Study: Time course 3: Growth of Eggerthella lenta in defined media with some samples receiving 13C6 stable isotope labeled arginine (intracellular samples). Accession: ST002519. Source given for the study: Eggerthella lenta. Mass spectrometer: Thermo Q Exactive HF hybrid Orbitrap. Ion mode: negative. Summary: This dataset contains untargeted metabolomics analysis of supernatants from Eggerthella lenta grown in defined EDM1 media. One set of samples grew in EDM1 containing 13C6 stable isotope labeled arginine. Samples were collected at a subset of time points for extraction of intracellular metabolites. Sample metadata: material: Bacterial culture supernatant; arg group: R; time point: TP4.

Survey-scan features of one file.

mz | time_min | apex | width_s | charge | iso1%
187.851 | 5.13 | 1.9e4 | 12 | - | -
212.021 | 5.13 | 1.7e4 | 11 | - | -
146.908 | 5.13 | 1.5e4 | 11 | - | -
100.905 | 5.13 | 1.4e4 | 8 | - | -
299.866 | 5.13 | 1.3e4 | 17 | - | -
179.903 | 5.13 | 1.1e4 | 73 | - | -
102.020 | 5.14 | 9.9e4 | 117 | - | -
326.830 | 5.14 | 3.1e4 | 75 | - | -
214.821 | 5.14 | 3.1e4 | 29 | - | -
195.895 | 5.14 | 2.3e4 | 50 | - | -
189.865 | 5.14 | 1.3e4 | 16 | - | -
328.828 | 5.14 | 1.2e4 | 53 | - | -
158.046 | 5.14 | 1.1e4 | 49 | - | -
87.009 | 5.15 | 4.4e4 | 21 | - | -
241.967 | 5.15 | 1.2e4 | 14 | - | -
499.780 | 5.15 | 1.1e4 | 19 | - | -
215.010 | 5.15 | 1.0e4 | 15 | - | -
216.884 | 5.17 | 1.5e4 | 13 | - | -
100.904 | 5.17 | 1.3e4 | 10 | - | -
281.950 | 5.17 | 1.3e4 | 84 | - | -
146.945 | 5.17 | 1.1e4 | 8 | - | -
170.046 | 5.17 | 1.1e4 | 37 | - | -
275.880 | 5.18 | 3.7e4 | 107 | - | -
196.893 | 5.18 | 1.4e4 | 34 | - | -
554.754 | 5.18 | 1.0e4 | 32 | - | -
155.046 | 5.19 | 1.1e4 | 33 | - | -
190.979 | 5.21 | 1.6e4 | 5 | - | -
124.955 | 5.22 | 1.1e4 | 28 | - | -
112.052 | 5.22 | 9.9e3 | 76 | - | -
136.895 | 5.23 | 1.2e4 | 11 | - | -
128.960 | 5.24 | 3.4e4 | 121 | - | -
189.854 | 5.24 | 2.3e4 | 11 | - | -
476.738 | 5.24 | 1.2e4 | 31 | - | -
100.905 | 5.24 | 1.1e4 | 9 | - | -
127.870 | 5.24 | 1.1e4 | 38 | - | -
117.043 | 5.24 | 1.1e4 | 29 | - | -
123.902 | 5.25 | 4.1e4 | 47 | - | -
146.972 | 5.25 | 2.0e4 | 26 | - | -
269.845 | 5.25 | 1.1e4 | 29 | - | -
117.022 | 5.25 | 1.1e4 | 13 | - | -
233.105 | 5.25 | 1.0e4 | 30 | - | -
242.177 | 5.25 | 1.0e4 | 15 | - | -
190.918 | 5.27 | 1.5e4 | 7 | - | -
141.031 | 5.28 | 3.1e4 | 59 | - | -
155.897 | 5.28 | 2.9e4 | 66 | - | -
277.877 | 5.28 | 1.5e4 | 54 | - | -
180.973 | 5.28 | 1.4e4 | 34 | - | -
140.986 | 5.29 | 5.4e4 | 17 | - | -
203.104 | 5.29 | 3.8e4 | 47 | - | -
148.044 | 5.29 | 3.2e4 | 53 | - | -
112.040 | 5.29 | 1.3e4 | 47 | - | -
143.035 | 5.29 | 1.0e4 | 18 | - | -
91.000 | 5.32 | 2.0e4 | 10 | - | -
101.024 | 5.32 | 1.4e4 | 80 | - | -
299.866 | 5.32 | 1.1e4 | 14 | - | -
187.853 | 5.33 | 1.5e4 | 5 | - | -
338.841 | 5.34 | 1.0e4 | 33 | - | -
210.060 | 5.36 | 1.0e4 | 17 | - | -
90.987 | 5.37 | 5.3e4 | 18 | - | -
61.979 | 5.37 | 4.5e4 | 18 | - | -
170.997 | 5.37 | 2.7e4 | 6 | - | -
212.017 | 5.37 | 2.3e4 | 32 | - | -
190.881 | 5.37 | 2.2e4 | 30 | - | -
189.809 | 5.37 | 1.9e4 | 29 | - | -
377.813 | 5.37 | 1.2e4 | 64 | - | -
128.009 | 5.37 | 1.1e4 | 99 | - | -
554.754 | 5.37 | 1.1e4 | 5 | - | -
169.834 | 5.37 | 1.1e4 | 18 | - | -
271.922 | 5.38 | 1.7e4 | 40 | - | -
189.866 | 5.38 | 1.7e4 | 17 | - | -
116.037 | 5.38 | 1.1e4 | 17 | - | -
289.886 | 5.38 | 1.1e4 | 13 | - | -
417.855 | 5.38 | 9.9e3 | 3 | - | -
199.887 | 5.39 | 9.5e4 | 92 | - | -
403.832 | 5.39 | 3.2e4 | 83 | - | -
161.046 | 5.39 | 2.1e4 | 63 | - | -
384.846 | 5.39 | 1.9e4 | 93 | - | -
187.851 | 5.39 | 1.8e4 | 11 | - | -
216.883 | 5.39 | 1.5e4 | 11 | - | -
153.900 | 5.40 | 7.5e4 | 97 | - | -
140.986 | 5.40 | 5.1e4 | 8 | - | -
192.911 | 5.40 | 3.2e4 | 58 | - | -
214.936 | 5.40 | 2.1e4 | 26 | - | -
138.988 | 5.40 | 1.6e4 | 70 | - | -
100.041 | 5.40 | 1.3e4 | 50 | - | -
393.803 | 5.42 | 1.0e4 | 27 | - | -
337.862 | 5.43 | 1.5e4 | 9 | - | -
100.905 | 5.43 | 1.3e4 | 5 | - | -
484.791 | 5.46 | 1.0e4 | 20 | - | -
201.906 | 5.47 | 1.0e4 | 65 | - | -
248.080 | 5.49 | 1.8e4 | 10 | 2 | 49
140.986 | 5.51 | 5.3e4 | 8 | - | -
151.026 | 5.51 | 4.2e4 | 3 | - | -
497.168 | 5.51 | 1.2e4 | 8 | - | -
187.816 | 5.52 | 2.8e4 | 14 | - | -
112.988 | 5.52 | 2.0e4 | 6 | - | -
112.965 | 5.52 | 2.0e4 | 12 | - | -
113.009 | 5.52 | 1.8e4 | 16 | - | -
134.894 | 5.52 | 1.4e4 | 17 | - | -
190.918 | 5.54 | 1.1e4 | 21 | - | -
91.020 | 5.56 | 4.9e4 | 5 | - | -
91.007 | 5.56 | 3.7e4 | 7 | - | -
190.979 | 5.56 | 1.8e4 | 13 | - | -
189.908 | 5.56 | 1.7e4 | 14 | - | -
214.941 | 5.56 | 1.5e4 | 16 | - | -
147.000 | 5.56 | 1.1e4 | 14 | - | -
160.881 | 5.56 | 1.1e4 | 13 | - | -
90.988 | 5.57 | 5.1e4 | 4 | - | -
214.824 | 5.57 | 1.7e4 | 14 | - | -
185.950 | 5.58 | 1.5e4 | 52 | - | -
158.046 | 5.58 | 1.2e4 | 8 | - | -
91.007 | 5.59 | 2.1e4 | 11 | - | -
189.867 | 5.59 | 1.5e4 | 14 | - | -
162.940 | 5.61 | 1.1e4 | 78 | - | -
171.066 | 5.61 | 1.1e4 | 44 | - | -
129.019 | 5.62 | 4.7e4 | 13 | - | -
98.949 | 5.62 | 2.8e4 | 60 | - | -
233.936 | 5.62 | 1.1e4 | 37 | - | -
236.901 | 5.63 | 1.9e4 | 67 | - | -
207.051 | 5.63 | 1.8e4 | 20 | - | -
193.070 | 5.63 | 1.7e4 | 17 | - | -
212.064 | 5.63 | 1.3e4 | 18 | - | -
425.814 | 5.63 | 1.1e4 | 72 | - | -
354.844 | 5.63 | 1.1e4 | 20 | - | -
157.872 | 5.63 | 1.1e4 | 23 | - | -
118.927 | 5.63 | 1.0e4 | 17 | - | -
130.875 | 5.63 | 1.0e4 | 23 | - | -
124.984 | 5.65 | 4.7e4 | 22 | - | -
84.009 | 5.65 | 3.9e4 | 62 | - | -
100.905 | 5.65 | 1.3e4 | 12 | - | -
340.836 | 5.66 | 5.5e4 | 113 | - | -
112.963 | 5.66 | 2.0e4 | 12 | - | -
156.030 | 5.66 | 1.6e4 | 11 | - | -
164.035 | 5.67 | 1.2e4 | 89 | - | -
175.921 | 5.67 | 9.8e3 | 55 | - | -
214.821 | 5.68 | 1.7e4 | 22 | - | -
117.021 | 5.68 | 1.3e4 | 38 | - | -
187.851 | 5.70 | 2.0e4 | 27 | - | -
214.081 | 5.70 | 1.2e4 | 25 | - | -
364.873 | 5.72 | 1.9e4 | 32 | - | -
319.828 | 5.72 | 1.2e4 | 51 | - | -
191.863 | 5.72 | 1.0e4 | 11 | - | -
279.055 | 5.72 | 1.0e4 | 3 | - | -
140.986 | 5.73 | 6.0e4 | 12 | - | -
101.981 | 5.73 | 2.7e4 | 62 | - | -
212.131 | 5.73 | 2.2e4 | 32 | - | -
387.843 | 5.73 | 1.9e4 | 83 | - | -
187.871 | 5.73 | 1.8e4 | 45 | - | -
146.998 | 5.73 | 1.4e4 | 57 | - | -
336.892 | 5.73 | 1.1e4 | 7 | - | -
159.066 | 5.73 | 1.1e4 | 12 | - | -
238.870 | 5.75 | 1.0e4 | 32 | - | -
187.911 | 5.76 | 3.1e4 | 10 | - | -
168.987 | 5.76 | 1.1e4 | 20 | - | -
374.817 | 5.76 | 1.0e4 | 44 | - | -
100.905 | 5.77 | 1.3e4 | 5 | - | -
212.135 | 5.78 | 1.7e4 | 6 | - | -
189.909 | 5.78 | 1.4e4 | 6 | - | -
147.000 | 5.78 | 1.1e4 | 4 | - | -
91.008 | 5.80 | 1.5e4 | 20 | - | -
116.996 | 5.80 | 1.1e4 | 17 | - | -
90.988 | 5.81 | 5.7e4 | 15 | - | -
61.979 | 5.81 | 4.8e4 | 11 | - | -
187.813 | 5.81 | 3.6e4 | 11 | - | -
212.019 | 5.81 | 2.3e4 | 7 | - | -
191.928 | 5.81 | 2.1e4 | 24 | - | -
167.889 | 5.81 | 2.0e4 | 45 | - | -
190.880 | 5.81 | 1.8e4 | 17 | - | -
146.933 | 5.81 | 1.7e4 | 38 | - | -
132.839 | 5.81 | 1.2e4 | 28 | - | -
209.882 | 5.81 | 1.1e4 | 28 | - | -
189.868 | 5.81 | 1.1e4 | 24 | - | -
143.054 | 5.82 | 1.3e4 | 86 | - | -
116.072 | 5.86 | 8.6e4 | 73 | - | -
179.958 | 5.86 | 2.2e4 | 5 | - | -
119.017 | 5.87 | 1.8e4 | 52 | - | -
140.986 | 5.88 | 6.6e4 | 11 | - | -
233.105 | 5.88 | 1.6e4 | 5 | - | -
386.842 | 5.90 | 1.3e5 | 115 | - | -
118.051 | 5.90 | 1.2e5 | 23 | - | -
187.871 | 5.90 | 2.0e4 | 16 | - | -
146.970 | 5.90 | 1.8e4 | 11 | - | -
178.051 | 5.90 | 1.4e4 | 19 | - | -
100.905 | 5.90 | 1.0e4 | 9 | - | -
409.825 | 5.91 | 1.0e4 | 36 | - | -
148.970 | 5.92 | 1.6e4 | 47 | - | -
134.894 | 5.93 | 1.8e4 | 9 | - | -
146.972 | 5.93 | 1.7e4 | 13 | - | -
189.812 | 5.93 | 1.5e4 | 6 | - | -
212.021 | 5.93 | 1.5e4 | 6 | - | -
112.965 | 5.93 | 1.4e4 | 6 | - | -
91.008 | 5.95 | 1.9e4 | 3 | - | -
112.988 | 5.97 | 1.9e4 | 6 | - | -
283.083 | 5.98 | 1.5e4 | 3 | - | -
165.075 | 5.98 | 1.4e4 | 11 | - | -
338.841 | 5.98 | 1.2e4 | 23 | - | -
242.176 | 5.98 | 1.1e4 | 15 | - | -
116.012 | 5.98 | 9.7e3 | 23 | - | -
214.824 | 6.01 | 1.5e4 | 13 | - | -
147.963 | 6.01 | 1.1e4 | 46 | - | -
